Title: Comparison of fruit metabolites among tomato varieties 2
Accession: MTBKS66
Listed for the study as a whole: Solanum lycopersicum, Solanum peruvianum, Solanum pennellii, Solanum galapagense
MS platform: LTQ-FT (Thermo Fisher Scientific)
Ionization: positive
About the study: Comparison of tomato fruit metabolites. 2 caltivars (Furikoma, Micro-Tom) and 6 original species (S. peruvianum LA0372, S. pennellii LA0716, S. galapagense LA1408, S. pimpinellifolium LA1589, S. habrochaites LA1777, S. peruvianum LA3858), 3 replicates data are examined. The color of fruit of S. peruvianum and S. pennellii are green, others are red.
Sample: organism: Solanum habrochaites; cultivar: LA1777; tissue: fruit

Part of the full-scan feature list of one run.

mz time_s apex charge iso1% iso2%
235.181 1100 3.3e5 - - -
429.212 1102 1.1e5 - - -
365.181 1103 1.0e5 - - -
235.181 1105 3.4e5 - - -
635.808 1105 1.9e5 2 61 -
814.461 1105 1.7e5 - - -
445.135 1115 5.2e5 1 19 -
355.103 1115 2.8e5 1 13 -
697.200 1115 2.4e5 1 29 -
373.114 1117 2.6e5 1 16 -
236.092 1117 2.2e5 1 13 -
713.230 1119 1.1e6 1 35 7
236.092 1119 2.5e5 1 11 -
195.065 1119 1.5e5 - - -
357.119 1119 1.4e5 1 13 -
374.145 1119 8.7e4 - - -
387.202 1121 7.2e5 1 15 -
195.065 1121 1.4e5 - - -
594.140 1124 9.2e4 - - -
432.151 1128 1.6e5 - - -
447.150 1130 2.2e5 1 15 -
370.186 1130 8.9e4 - - -
235.181 1135 3.2e5 1 15 -
569.188 1137 3.7e5 1 28 -
503.226 1139 1.4e5 1 24 -
627.157 1140 2.1e6 1 28 5
486.198 1140 2.0e6 1 19 -
486.190 1140 3.0e5 1 20 -
971.393 1140 9.0e4 - - -
743.206 1144 9.0e5 1 33 -
612.194 1144 1.9e5 - - -
417.176 1146 2.2e5 - - -
434.203 1146 8.7e4 - - -
235.181 1150 3.1e5 1 17 -
513.255 1150 9.2e4 - - -
235.181 1154 3.3e5 1 16 -
810.419 1154 1.8e5 2 84 -
591.266 1154 1.6e5 - - -
521.166 1154 1.1e5 - - -
543.228 1155 2.3e5 1 27 -
484.182 1155 9.3e4 1 25 -
612.193 1160 5.1e5 1 27 -
543.228 1167 1.9e5 - - -
445.135 1169 3.3e5 1 17 -
533.260 1169 1.2e5 - - -
635.809 1172 8.3e5 2 62 -
814.462 1172 7.5e5 1 44 9
1270.618 1172 4.8e5 1 85 -
652.409 1172 1.1e5 - - -
554.782 1172 1.0e5 - - -
502.292 1174 9.4e5 1 23 -
669.206 1174 1.3e5 - - -
502.284 1174 1.3e5 - - -
533.260 1180 3.0e5 1 19 -
457.156 1182 9.0e5 1 17 -
638.268 1182 2.5e5 1 24 -
325.113 1182 1.6e5 - - -
475.167 1182 1.4e5 - - -
457.150 1182 1.3e5 - - -
380.034 1182 9.9e4 - - -
339.108 1184 1.4e5 1 14 -
456.188 1186 2.4e5 - - -
611.162 1188 4.5e5 1 23 -
534.785 1188 3.9e5 2 68 -
612.413 1188 2.8e5 - - -
727.212 1188 2.6e5 - - -
543.298 1188 1.7e5 - - -
1068.565 1188 1.4e5 - - -
431.229 1188 1.2e5 1 19 -
593.282 1188 9.5e4 - - -
641.173 1190 2.2e5 - - -
757.222 1194 1.3e5 1 32 -
347.134 1196 1.1e5 - - -
525.779 1196 1.0e5 2 47 -
597.146 1199 4.7e5 1 29 -
235.181 1203 3.5e5 - - -
532.223 1203 2.8e5 1 27 3
504.282 1203 1.9e5 - - -
575.272 1204 1.9e5 1 22 -
413.219 1204 9.6e4 1 18 -
611.162 1206 1.5e6 1 28 3
611.150 1206 1.9e5 1 25 -
431.228 1208 1.4e6 1 23 -
525.780 1208 3.2e5 2 60 -
1050.557 1208 3.2e5 1 49 15
861.456 1208 2.4e5 1 35 -
594.404 1208 2.4e5 1 24 -
431.223 1208 2.1e5 1 18 -
448.256 1208 1.2e5 1 21 -
269.175 1208 9.0e4 - - -
533.260 1212 2.7e5 1 22 -
450.134 1214 2.8e5 1 24 -
369.119 1214 1.3e5 1 15 -
450.140 1215 2.2e6 1 21 -
235.181 1219 3.4e5 - - -
476.192 1222 3.8e5 1 21 -
503.192 1224 2.2e5 1 26 -
517.192 1230 2.7e5 1 20 -
525.778 1233 5.3e5 2 55 -
594.402 1233 4.3e5 1 33 -
1050.553 1233 2.8e5 1 55 15
378.036 1237 3.9e5 - - -
554.782 1240 5.4e5 2 54 -
1108.561 1240 4.2e5 1 53 15
652.408 1240 4.1e5 1 35 -
457.157 1240 9.7e4 1 15 -
325.113 1246 1.6e5 - - -
506.225 1246 1.0e5 - - -
499.218 1248 4.3e5 1 23 -
481.207 1248 2.2e5 - - -
678.299 1248 8.7e4 - - -
235.181 1250 3.6e5 - - -
581.151 1252 6.4e5 1 31 -
251.164 1252 2.9e5 1 12 -
581.141 1252 1.2e5 - - -
431.229 1254 1.5e5 - - -
737.326 1256 1.9e5 1 35 -
448.125 1256 1.0e5 - - -
324.145 1258 3.8e5 1 16 -
719.316 1259 9.2e4 - - -
1030.528 1261 1.8e6 1 56 -
574.376 1261 6.5e5 1 26 -
515.767 1261 4.8e5 2 60 -
611.163 1261 3.1e5 1 24 -
457.157 1261 1.1e5 - - -
1062.557 1262 3.9e5 1 50 11
235.181 1262 3.3e5 - - -
465.104 1264 8.2e5 1 19 1
465.097 1264 1.2e5 1 17 6
595.168 1265 2.0e5 - - -
737.327 1267 2.1e5 1 34 -
757.332 1267 1.8e5 1 36 -
499.219 1269 4.5e5 1 25 -
376.039 1269 3.8e5 - - -
661.273 1269 1.4e5 1 24 -
481.208 1269 1.4e5 - - -
429.213 1271 1.3e5 - - -
142.098 1273 9.9e4 - - -
517.275 1274 1.2e6 2 35 -
689.030 1274 6.9e5 - - -
457.157 1274 5.2e5 1 15 -
516.766 1274 3.3e5 2 42 -
625.181 1274 2.7e5 1 27 -
870.491 1274 2.6e5 1 56 -
738.447 1274 2.3e5 1 31 -
576.402 1274 2.0e5 1 45 60
414.338 1274 1.8e5 - - -
900.503 1274 1.1e5 - - -
576.394 1276 4.5e6 1 19 6
689.372 1276 1.4e6 - - -
1032.578 1276 5.6e5 1 33 -
435.749 1276 2.7e5 2 27 -
1032.606 1276 1.8e5 - - -
295.104 1276 1.2e5 - - -
1032.431 1276 9.5e4 1 65 -
1032.550 1277 1.6e7 1 56 19
516.776 1277 4.3e6 1 10 -
688.704 1277 2.1e6 - - -
1034.511 1277 2.1e5 1 22 -
376.041 1277 1.7e5 - - -
609.291 1277 1.6e5 - - -
689.012 1277 1.2e5 - - -
577.382 1277 8.9e4 - - -
235.181 1282 3.5e5 - - -
589.252 1282 1.1e5 - - -
505.135 1284 5.4e5 1 20 -
235.181 1287 3.8e5 - - -
575.271 1289 1.7e5 1 31 -
380.033 1289 1.1e5 - - -
573.256 1291 8.7e4 1 28 25
551.104 1293 2.7e5 1 27 -
589.251 1293 1.1e5 1 28 -
823.327 1296 4.3e5 1 33 -
661.273 1296 1.1e5 - - -
371.207 1298 8.4e5 1 18 -
431.229 1300 1.3e5 1 19 -
507.151 1304 4.2e5 1 21 -
413.218 1304 9.6e4 1 24 -
503.193 1304 9.4e4 1 27 -
683.221 1306 1.1e5 1 35 -
267.159 1308 5.3e5 1 12 -
429.212 1310 8.3e5 1 16 1
857.419 1310 2.5e5 1 38 -
446.240 1310 1.9e5 - - -
269.175 1310 1.4e5 - - -
429.207 1310 1.2e5 1 25 8
267.160 1312 3.2e5 1 20 -
235.181 1314 3.6e5 - - -
678.300 1320 1.5e5 1 24 -
499.219 1321 6.2e5 1 23 -
481.208 1321 1.5e5 - - -
1092.565 1323 8.8e5 1 60 19
546.785 1323 6.8e5 2 60 -
636.413 1323 6.3e5 1 33 -
555.298 1323 1.1e5 2 57 -
457.157 1323 8.9e4 - - -
1034.560 1335 1.4e6 1 56 17
517.782 1335 9.1e5 2 53 -
578.407 1335 8.9e5 1 39 -
499.219 1335 3.4e5 1 17 -
526.296 1335 2.1e5 2 45 -
661.275 1335 1.6e5 1 31 -
457.157 1335 1.5e5 1 20 -
370.169 1335 1.2e5 - - -
481.208 1335 1.2e5 1 18 -
517.773 1335 1.2e5 2 49 -
479.120 1337 1.2e5 - - -
513.198 1341 1.0e5 - - -
517.135 1342 1.0e5 - - -
388.161 1342 9.9e4 - - -
429.212 1344 1.3e5 1 17 -
499.182 1346 2.1e5 1 20 -
380.033 1348 1.2e5 - - -
499.218 1350 2.0e5 1 23 -
481.228 1351 2.2e5 - - -
330.134 1353 3.1e5 - - -
410.145 1357 2.5e6 1 19 -
410.140 1357 3.6e5 1 18 -
575.272 1357 3.5e5 1 31 -
413.218 1357 2.5e5 1 26 -
819.286 1357 2.0e5 1 34 -
984.414 1357 1.6e5 1 48 -
427.172 1357 1.3e5 - - -
1192.284 1360 3.3e5 1 30 -
1089.447 1360 1.3e5 - - -
1233.312 1360 8.7e4 2 82 -
142.098 1362 1.3e5 - - -
1193.036 1362 1.2e5 - - -
1089.775 1362 8.9e4 2 94 -
1089.745 1364 4.1e6 2 73 -
1089.497 1364 2.7e6 2 144 -
1089.250 1364 9.7e5 - - -
1089.960 1364 4.1e5 - - -
1090.208 1364 2.8e5 - - -
1453.343 1364 2.6e5 - - -
1453.678 1364 1.8e5 - - -
1452.010 1364 1.5e5 3 139 -
1090.459 1364 1.4e5 - - -
1090.028 1364 1.1e5 - - -
142.098 1367 1.2e5 - - -
235.181 1372 3.9e5 1 13 -
1132.266 1372 1.1e5 2 68 -
1132.015 1372 9.8e4 2 115 -
1103.994 1374 4.0e5 1 19 -
1103.744 1374 3.0e5 2 152 -
1104.494 1374 2.6e5 - - -
1103.494 1374 1.0e5 - - -
415.160 1377 1.0e5 - - -
378.036 1379 4.0e5 - - -
505.135 1379 1.0e5 - - -
398.218 1381 2.4e5 - - -
1160.534 1388 2.8e5 2 85 -
1160.285 1388 2.0e5 2 124 -
1160.034 1388 8.6e4 - - -
430.244 1397 2.3e5 1 21 -
825.428 1399 5.7e5 - - -
413.217 1399 3.3e5 1 9 -
395.207 1399 1.4e5 - - -
233.154 1399 1.4e5 - - -
575.271 1399 1.1e5 1 36 -
1073.485 1401 1.2e5 1 53 -
499.218 1403 1.1e6 1 24 2
481.208 1403 2.6e5 1 20 -
235.181 1405 3.7e5 - - -
661.272 1405 3.3e5 1 31 6
678.298 1405 2.3e5 1 26 -
499.211 1405 1.4e5 1 22 -
521.166 1407 2.5e5 1 21 -
380.033 1411 1.1e5 - - -
376.038 1418 4.1e5 - - -
235.181 1418 3.6e5 - - -
235.181 1422 3.5e5 1 14 -
577.265 1422 1.5e5 1 29 -
501.233 1424 1.9e5 1 26 -
290.175 1433 8.1e5 1 16 -
411.202 1433 5.1e5 1 20 -
428.228 1433 3.4e5 1 21 -
573.255 1433 2.7e5 1 26 -
821.397 1433 1.7e5 - - -
291.179 1433 1.3e5 - - -
412.204 1433 1.1e5 - - -
838.423 1433 8.8e4 - - -
295.082 1435 1.2e5 - - -
235.180 1442 3.6e5 - - -
376.039 1453 3.8e5 - - -
487.166 1453 1.3e5 1 17 -
380.032 1458 1.3e5 - - -
449.144 1469 2.6e5 1 23 -
499.218 1469 9.1e4 - - -
235.180 1481 3.9e5 1 14 -
376.039 1481 3.9e5 1 18 -
395.134 1481 1.6e5 1 20 -
430.171 1481 1.3e5 1 15 -
487.166 1483 1.3e5 1 12 -
413.217 1490 2.3e5 1 22 -
499.217 1496 2.6e5 1 23 -
509.259 1496 1.6e5 1 24 -
224.186 1502 1.6e5 1 11 -
207.159 1502 1.1e5 1 11 -
224.186 1504 1.3e5 1 13 -
413.217 1514 1.3e5 1 26 -
235.180 1519 3.8e5 1 14 -
274.180 1520 1.7e5 1 23 -
274.180 1522 2.0e5 1 19 -
436.233 1522 1.7e5 - - -
314.139 1533 1.4e5 1 16 -
380.032 1538 1.3e5 - - -
415.233 1541 9.0e4 1 22 -
284.128 1547 1.4e5 1 17 -
499.217 1550 1.6e5 1 26 -
235.180 1554 3.8e5 1 14 -
380.032 1554 1.3e5 - - -
413.217 1556 1.8e5 - - -
314.138 1571 1.2e6 1 18 2
627.269 1571 3.1e5 1 37 7
235.180 1573 3.7e5 1 13 -
314.139 1576 3.7e5 - - -
380.032 1577 1.3e5 - - -
235.180 1593 4.1e5 - - -
499.217 1593 2.3e5 1 22 -
380.032 1613 1.5e5 1 17 -
414.336 1616 1.4e5 1 29 -
235.180 1619 4.3e5 1 15 -
380.032 1621 1.5e5 - - -
235.180 1634 4.4e5 - - -
235.181 1650 4.3e5 - - -
380.032 1661 1.4e5 - - -
271.274 1680 8.6e4 - - -
235.180 1681 4.6e5 1 14 -
380.033 1681 1.5e5 - - -
380.032 1685 1.6e5 - - -
235.181 1706 4.4e5 - - -
379.038 1718 9.8e4 - - -
380.032 1720 1.6e5 1 15 9
235.180 1721 4.8e5 1 14 -
380.032 1750 1.5e5 - - -
244.191 1751 1.1e5 - - -
235.181 1773 4.6e5 - - -
235.180 1776 4.7e5 - - -
235.181 1789 4.5e5 - - -
380.033 1796 1.4e5 - - -
316.284 1822 1.3e6 1 18 1
235.181 1831 4.7e5 1 17 -
377.041 1831 8.7e4 - - -
380.032 1833 1.7e5 - - -
235.180 1834 4.9e5 1 16 -
235.181 1845 4.2e5 - - -
235.180 1858 4.7e5 - - -
299.306 1858 1.0e5 - - -
268.264 1865 5.3e5 - - -
268.263 1868 1.0e6 1 18 -
502.436 1868 8.9e4 1 33 -
268.264 1871 4.7e5 - - -
380.032 1873 1.6e5 1 16 -
235.181 1878 5.1e5 - - -
235.180 1887 4.9e5 - - -
318.300 1889 1.4e6 1 16 -
376.039 1889 5.1e5 1 17 -
318.302 1895 1.3e5 - - -
376.039 1901 5.4e5 - - -
235.180 1901 5.0e5 - - -
380.032 1901 1.7e5 - - -
235.180 1922 5.2e5 1 15 -
376.039 1924 5.9e5 1 2 99
235.180 1927 5.0e5 1 15 -
235.181 1944 4.7e5 1 17 -
235.180 1950 5.1e5 1 16 -
376.039 1952 5.3e5 1 18 -
235.181 1954 4.8e5 1 15 -
377.041 1973 9.4e4 - - -
233.154 1976 1.2e5 - - -
376.038 1979 5.9e5 1 15 -
379.039 1979 8.8e4 - - -
235.180 1986 5.0e5 - - -
376.039 1989 5.3e5 - - -
235.180 1998 5.0e5 1 12 -
376.039 2011 5.3e5 1 19 -
235.180 2015 5.3e5 1 13 -
378.035 2020 5.6e5 - - -
376.038 2028 5.8e5 - - -
235.181 2028 5.2e5 - - -
379.039 2033 8.6e4 - - -
249.207 2038 1.9e5 1 16 -
249.206 2043 4.5e5 1 14 -
266.233 2047 5.3e5 1 11 -
249.206 2047 4.6e5 1 13 -
387.180 2047 2.7e5 1 15 -
790.381 2047 1.1e5 1 40 12
404.207 2047 1.0e5 - - -
249.206 2053 4.2e5 - - -
376.039 2055 4.4e5 - - -
253.085 2057 1.0e5 - - -
296.295 2058 5.4e5 1 18 -
254.089 2059 1.1e5 - - -
253.082 2065 3.0e5 - - -
376.038 2067 5.8e5 - - -
506.161 2067 1.0e5 - - -
861.359 2067 9.1e4 1 50 -
379.038 2067 8.6e4 1 16 -
253.085 2068 7.5e6 1 16 1
